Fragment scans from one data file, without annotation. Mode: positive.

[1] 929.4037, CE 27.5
MZ: 251.1181 263.1182 265.1337 279.1131 293.1284 311.1391 371.1611 483.1773 497.1933 513.1877 515.2032 600.2346 618.2452 636.2556 723.3032 741.3140 756.2969 777.3343
I: 69 38 78 43 43 51 28 29 27 26 59 53 65 100 28 56 73 24

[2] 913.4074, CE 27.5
MZ: 251.1179 263.1177 265.1334 279.1129 293.1283 311.1391 353.1495 371.1604 513.1876 515.2026 600.2341 618.2449 636.2552 723.3027 740.3038 741.3126 772.3289 777.3336
I: 49 28 57 30 31 40 18 19 23 36 46 54 100 26 31 47 22 20

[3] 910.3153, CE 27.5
MZ: 115.0547 137.0599 143.0493 151.0758 163.0630 164.0707 175.0756 178.0865 267.1019 295.0605 299.1280 316.1545 325.0707 337.0708 457.1135 577.1555 595.1633
I: 6 46 28 4 4 5 25 78 5 5 14 100 8 4 7 7 7

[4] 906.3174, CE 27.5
MZ: 143.0493 151.0755 163.0630 175.0757 178.0864 313.1435 330.1701
I: 18 24 7 14 100 5 70

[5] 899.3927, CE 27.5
MZ: 208.0971 225.1027 251.1180 263.1180 265.1334 279.1130 293.1283 311.1389 513.1861 515.2034 586.2322 600.2350 618.2448 636.2549 692.3026 726.2873 741.3127 758.3137
I: 28 25 66 47 69 41 40 46 23 43 43 59 67 100 25 83 37 40

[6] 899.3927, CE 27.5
MZ: 208.0971 225.1027 251.1180 263.1180 265.1334 279.1130 293.1283 311.1389 513.1861 515.2034 586.2322 600.2350 618.2448 636.2549 692.3026 726.2873 741.3127 758.3137
I: 28 25 66 47 69 41 40 46 23 43 43 59 67 100 25 83 37 40

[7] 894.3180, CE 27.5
MZ: 143.0493 151.0754 163.0630 175.0755 178.0863 313.1432 330.1699 547.1440
I: 18 23 7 14 100 5 67 4

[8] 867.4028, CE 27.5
MZ: 239.1178 251.1181 263.1182 265.1339 279.1129 293.1283 311.1392 371.1606 513.1873 515.2028 586.2178 600.2345 618.2452 636.2557 694.2971 723.3026 726.3235 741.3136
I: 23 58 36 67 43 32 41 24 23 33 25 53 65 100 36 24 27 35

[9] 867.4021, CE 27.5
MZ: 251.1181 263.1182 265.1336 279.1129 293.1280 311.1393 371.1609 483.1766 497.1921 515.2026 586.2181 600.2344 605.2719 618.2444 636.2552 694.2962 726.3252 741.3130
I: 70 36 77 50 39 53 29 26 26 61 28 52 34 63 100 38 25 36

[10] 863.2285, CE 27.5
MZ: 84.9604 98.9759 110.9758 116.9863 128.9861 134.9967 143.0017 158.9966 201.0070 219.0177 224.0360 237.0283 281.0699 365.0911 383.1015 407.1014 425.1121 451.0932
I: 17 95 24 46 24 13 16 14 16 77 18 100 12 22 59 39 82 50

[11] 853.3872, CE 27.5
MZ: 250.1101 251.1181 263.1182 265.1335 279.1130 293.1284 311.1391 371.1607 513.1868 515.2024 586.2188 600.2344 618.2450 636.2560 680.2811 712.3076 723.3030 741.3123
I: 25 71 43 75 44 37 50 25 25 33 28 60 79 100 48 43 24 35

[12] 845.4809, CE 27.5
MZ: 69.0982 71.0866 81.0705 225.0604 293.0281 332.3110 623.0517 845.4825
I: 1 1 1 1 1 1 1 100

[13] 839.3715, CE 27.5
MZ: 225.1022 251.1179 263.1181 265.1334 279.1129 293.1281 311.1392 513.1871 515.2032 577.2406 586.2190 600.2343 618.2448 636.2552 666.2654 698.2921 723.2994 741.3121
I: 29 74 44 80 44 36 58 24 39 29 32 60 83 100 71 61 27 29

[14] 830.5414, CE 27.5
MZ: 118.0655 132.0810 146.0965 162.0915 176.1072 190.1227 204.1384 272.2010 290.2116 334.2377 390.2640 552.3174 668.4901 830.5412
I: 8 4 4 11 14 7 4 25 5 89 4 11 6 100

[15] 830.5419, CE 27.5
MZ: 118.0655 146.0967 160.1123 162.0916 176.1073 190.1228 244.2064 272.2012 334.2378 552.3175 668.4907 830.5416
I: 6 4 4 11 8 18 5 28 93 9 4 100

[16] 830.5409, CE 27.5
MZ: 118.0654 160.1122 162.0914 176.1071 190.1227 204.1384 272.2008 334.2375 390.2638 552.3167 668.4883 830.5407
I: 6 4 11 10 15 4 26 100 4 10 5 99

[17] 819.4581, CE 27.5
MZ: 250.0993 267.1018 279.1014 280.1096 281.1170 282.1251 296.1039 298.1199 342.1701 410.2326 492.3111
I: 5 8 4 5 12 11 5 5 63 100 4

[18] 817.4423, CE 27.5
MZ: 143.0494 151.0756 163.0630 165.0914 175.0757 176.0708 178.0865 191.0945 281.1175 326.1393 342.1703 492.3114
I: 7 25 5 9 6 8 63 7 4 5 100 10

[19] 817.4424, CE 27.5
MZ: 250.0989 267.1017 281.1172 282.1250 298.1198 342.1700 492.3109
I: 5 6 12 10 5 100 8

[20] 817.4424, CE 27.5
MZ: 250.0990 267.1018 281.1172 282.1251 298.1201 342.1700 492.3113
I: 4 5 11 8 4 100 9

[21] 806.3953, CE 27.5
MZ: 143.0495 151.0755 178.0864 269.1173 270.1250 281.1172 282.1251 330.1700
I: 5 6 27 10 7 5 4 100

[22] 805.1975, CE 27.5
MZ: 56.9657 84.9604 98.9759 110.9758 112.9914 116.9863 128.9861 131.0019 144.9810 158.9967 177.0072 204.0335 218.0492 219.0178 237.0283 336.0755 378.0861 422.0757
I: 9 19 56 14 7 19 12 7 5 12 9 6 14 16 16 90 100 5

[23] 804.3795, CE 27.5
MZ: 115.0546 143.0493 151.0755 163.0629 175.0757 178.0865 179.0900 313.1436 330.1702 331.1736
I: 4 17 25 8 14 100 5 6 67 5

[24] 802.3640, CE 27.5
MZ: 115.0546 143.0493 151.0755 163.0629 175.0756 178.0863 313.1432 330.1700
I: 4 17 24 7 15 100 6 69

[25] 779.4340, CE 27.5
MZ: 60.0645 89.0606 565.8892 633.8240 649.4445 744.1819 761.4273 779.4305
I: 1 1 1 1 2 1 1 100

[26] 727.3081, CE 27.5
MZ: 151.0756 158.0731 174.0680 177.0789 189.0913 192.1021 296.1405 327.1593 344.1860
I: 36 8 9 4 30 100 5 10 76

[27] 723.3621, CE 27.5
MZ: 56.9656 223.1000 241.1111 259.1218 264.1272 267.0901 285.1009 303.1115 495.2265
I: 16 7 66 54 4 12 45 19 100

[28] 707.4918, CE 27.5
MZ: 55.0550 57.0708 67.0550 79.0550 81.0706 87.0447 91.0549 93.0707 95.0862 105.0705 121.1017 133.1018 595.4688 609.4504 707.4924
I: 1 1 1 1 1 1 1 1 1 1 1 1 1 1 100

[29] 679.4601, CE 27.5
MZ: 67.0549 79.0549 81.0706 91.0548 679.4603
I: 1 1 1 1 100

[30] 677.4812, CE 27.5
MZ: 67.0551 69.0706 71.0863 79.0549 81.0704 91.0549 93.0702 95.0861 119.0857 409.1759 645.2689 677.4811
I: 1 1 1 1 1 1 1 1 1 1 1 100

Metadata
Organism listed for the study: Erythrina variegata
MS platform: Q Exactive
Data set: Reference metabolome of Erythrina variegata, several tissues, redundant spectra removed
